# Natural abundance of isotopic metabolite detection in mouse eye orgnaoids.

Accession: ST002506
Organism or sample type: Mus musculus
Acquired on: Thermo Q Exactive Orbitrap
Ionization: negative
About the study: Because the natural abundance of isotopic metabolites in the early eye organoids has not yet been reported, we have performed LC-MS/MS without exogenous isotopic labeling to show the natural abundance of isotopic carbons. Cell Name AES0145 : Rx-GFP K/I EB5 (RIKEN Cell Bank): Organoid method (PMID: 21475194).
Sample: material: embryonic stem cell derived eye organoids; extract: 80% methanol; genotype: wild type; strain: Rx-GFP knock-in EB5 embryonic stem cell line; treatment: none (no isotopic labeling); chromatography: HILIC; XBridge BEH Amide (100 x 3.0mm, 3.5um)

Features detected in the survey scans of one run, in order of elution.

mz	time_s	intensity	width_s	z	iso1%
274.011	677	1.2e5	11	-	-
218.905	677	1.2e5	10	-	-
582.786	677	1.2e5	8	-	-
331.839	677	1.1e5	6	-	-
281.164	677	1.1e5	134	-	-
663.943	677	1.0e5	15	-	-
194.927	677	1.0e5	8	-	-
145.079	677	9.8e4	55	-	-
382.923	677	9.6e4	15	-	-
746.794	677	8.5e4	8	-	-
116.105	677	8.5e4	61	-	-
558.969	677	8.0e4	18	-	-
155.083	677	7.1e4	8	-	-
350.936	677	5.6e4	15	-	-
462.928	678	6.7e5	21	1	13
358.851	678	3.9e5	11	-	-
312.959	678	3.8e5	18	-	-
686.867	678	2.6e5	13	-	-
96.935	678	2.6e5	8	-	-
90.048	678	2.6e5	50	-	-
834.899	678	2.5e5	15	-	-
194.937	678	2.1e5	15	-	-
651.964	678	2.0e5	19	-	-
97.061	678	1.7e5	11	-	-
476.964	678	1.6e5	16	-	-
486.947	678	1.6e5	16	-	-
733.969	678	1.5e5	16	-	-
812.825	678	1.5e5	8	-	-
211.984	678	1.3e5	11	-	-
622.944	678	1.3e5	13	-	-
258.904	678	1.2e5	18	-	-
607.910	678	1.1e5	10	-	-
186.929	678	1.1e5	16	-	-
96.860	678	1.1e5	11	-	-
618.950	678	1.1e5	15	-	-
689.917	678	1.0e5	11	-	-
454.890	678	1.0e5	11	-	-
763.935	678	8.2e4	8	-	-
172.022	678	7.3e4	21	-	-
208.974	680	8.8e5	15	-	-
